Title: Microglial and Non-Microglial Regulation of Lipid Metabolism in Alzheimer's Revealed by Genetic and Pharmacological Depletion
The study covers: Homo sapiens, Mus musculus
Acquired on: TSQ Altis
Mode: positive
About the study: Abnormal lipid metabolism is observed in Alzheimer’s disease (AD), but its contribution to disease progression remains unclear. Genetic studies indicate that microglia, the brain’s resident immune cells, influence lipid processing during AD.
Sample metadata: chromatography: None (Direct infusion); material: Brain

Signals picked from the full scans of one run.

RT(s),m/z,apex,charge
351,967.1,3.6e5,1
351,986.3,3.4e5,-
351,942.0,3.3e5,-
351,921.6,3.3e5,-
351,973.7,3.3e5,-
352,730.9,3.6e5,-
352,660.3,3.6e5,-
352,657.8,3.5e5,-
352,828.1,3.5e5,-
352,626.0,3.4e5,-
352,706.2,3.0e5,-
352,727.9,3.6e5,-
352,922.1,3.6e5,-
352,892.7,3.6e5,-
352,991.6,3.4e5,-
352,859.0,2.8e5,-
353,926.0,3.7e5,-
353,940.2,3.6e5,-
353,704.9,3.5e5,-
353,676.9,3.5e5,-
353,659.9,3.4e5,-
353,989.7,3.3e5,-
353,942.9,3.1e5,-
353,860.9,3.0e5,-
354,962.2,3.7e5,-
354,884.8,3.4e5,-
354,974.1,3.2e5,-
355,906.1,3.8e5,-
355,923.0,3.0e5,-
355,620.6,2.9e5,-
355,978.8,2.8e5,-
355,904.8,2.4e5,-
356,696.8,3.8e5,-
356,976.6,3.7e5,-
356,993.8,3.3e5,1
356,983.8,3.4e5,-
356,988.6,3.3e5,-
356,927.9,3.1e5,-
356,993.0,3.0e5,-
356,732.8,3.0e5,-
356,612.5,2.9e5,-
357,970.5,3.7e5,1
357,907.6,3.5e5,-
357,965.0,3.4e5,-
358,864.9,3.7e5,-
358,941.6,3.6e5,-
358,963.4,3.6e5,-
358,758.8,3.5e5,-
358,986.7,3.4e5,-
358,885.8,3.2e5,-
358,656.0,3.2e5,-
358,619.7,3.1e5,-
359,925.1,3.6e5,-
359,607.8,3.4e5,-
359,606.6,3.1e5,-
360,922.4,3.5e5,-
360,704.0,2.9e5,-
360,875.9,2.6e5,-
360,755.1,3.8e5,-
360,964.1,3.8e5,-
360,644.9,3.7e5,-
360,713.4,3.7e5,-
360,923.9,3.7e5,-
360,893.9,3.6e5,-
360,883.2,3.4e5,-
360,706.0,3.0e5,-
361,900.0,3.4e5,-
361,702.8,2.3e5,-
362,998.4,3.6e5,-
362,972.2,3.3e5,-
362,898.9,3.3e5,-
362,683.8,3.3e5,-
362,883.9,3.1e5,-
362,673.6,2.6e5,-
362,686.0,2.3e5,-
363,658.4,3.5e5,-
363,918.8,3.5e5,-
363,908.1,3.4e5,-
363,688.4,3.2e5,-
363,985.1,3.1e5,-
363,990.1,2.9e5,-
364,892.0,3.8e5,-
364,925.6,3.8e5,-
364,902.2,3.6e5,-
364,968.7,3.5e5,-
364,979.3,3.2e5,-
364,981.0,3.2e5,1
364,704.9,2.4e5,-
364,687.4,3.6e5,-
364,879.3,3.3e5,-
364,919.3,3.2e5,-
364,975.9,3.1e5,-
364,999.1,3.0e5,-
365,900.2,3.7e5,-
365,993.4,3.7e5,-
365,859.1,3.7e5,-
365,710.7,3.6e5,-
365,696.8,3.5e5,-
365,868.1,3.4e5,-
365,674.0,3.0e5,-
365,880.9,2.8e5,-
365,871.8,2.1e5,-
366,638.1,3.7e5,-
366,650.7,3.6e5,-
366,648.1,3.5e5,-
366,895.1,3.5e5,-
366,634.1,3.5e5,-
367,622.4,3.5e5,-
367,873.7,3.5e5,-
367,706.8,3.4e5,-
368,969.4,3.7e5,-
368,979.6,3.7e5,-
368,982.9,3.6e5,-
368,957.9,3.6e5,-
368,758.8,3.2e5,-
368,689.9,2.5e5,-
368,984.3,3.7e5,-
368,645.9,3.7e5,-
368,842.9,2.9e5,-
369,987.5,3.6e5,-
369,918.8,3.6e5,-
369,903.8,3.6e5,-
369,717.6,3.3e5,-
370,901.6,3.8e5,-
370,956.5,3.8e5,-
370,650.2,3.7e5,-
370,864.8,3.7e5,-
370,965.8,3.7e5,-
370,974.6,3.6e5,-
370,955.4,3.5e5,-
370,628.7,3.4e5,-
370,827.1,3.2e5,-
370,709.9,2.7e5,-
371,676.7,3.8e5,-
371,687.7,3.7e5,-
371,968.4,3.6e5,-
371,711.6,3.6e5,-
371,918.0,3.5e5,-
371,662.5,3.4e5,-
372,639.6,3.8e5,-
372,611.7,3.8e5,-
372,885.9,3.8e5,-
372,943.8,3.5e5,-
372,856.2,3.2e5,-
372,705.6,3.8e5,-
372,846.7,3.7e5,-
372,933.6,3.6e5,-
372,602.0,3.4e5,-
373,700.7,3.8e5,-
373,640.1,3.4e5,-
373,712.1,3.0e5,-
374,902.8,3.8e5,-
374,657.8,3.7e5,-
374,607.7,3.7e5,-
374,729.0,3.0e5,-
374,963.1,2.9e5,-
375,939.9,3.6e5,-
375,683.8,3.6e5,-
375,924.0,3.3e5,-
376,644.7,3.4e5,-
376,972.0,3.4e5,-
376,723.8,3.2e5,-
376,965.2,3.2e5,-
376,893.9,3.1e5,-
376,618.1,2.9e5,-
376,947.5,3.7e5,1
376,623.3,3.6e5,-
376,935.6,3.3e5,-
376,986.1,2.7e5,-
377,873.8,3.8e5,-
377,601.6,3.7e5,-
377,678.5,3.3e5,-
377,658.3,3.2e5,-
377,954.0,3.2e5,-
377,671.0,2.6e5,-
378,618.4,3.3e5,-
378,735.8,2.8e5,-
379,967.4,3.8e5,-
379,730.1,3.6e5,-
379,927.3,3.4e5,-
379,705.0,3.2e5,-
379,749.7,3.0e5,-
380,858.0,3.8e5,-
380,906.8,3.7e5,-
380,947.8,3.6e5,-
380,624.5,3.6e5,-
380,887.0,3.6e5,-
380,992.7,3.5e5,-
380,980.2,3.5e5,-
380,650.0,3.5e5,-
380,977.8,3.4e5,-
380,985.7,3.0e5,-
380,919.9,2.3e5,-
380,882.0,3.7e5,-
380,600.9,3.5e5,-
380,977.1,3.2e5,-
381,974.9,3.4e5,-
381,656.0,3.2e5,-
382,864.8,2.7e5,-
383,666.4,3.2e5,-
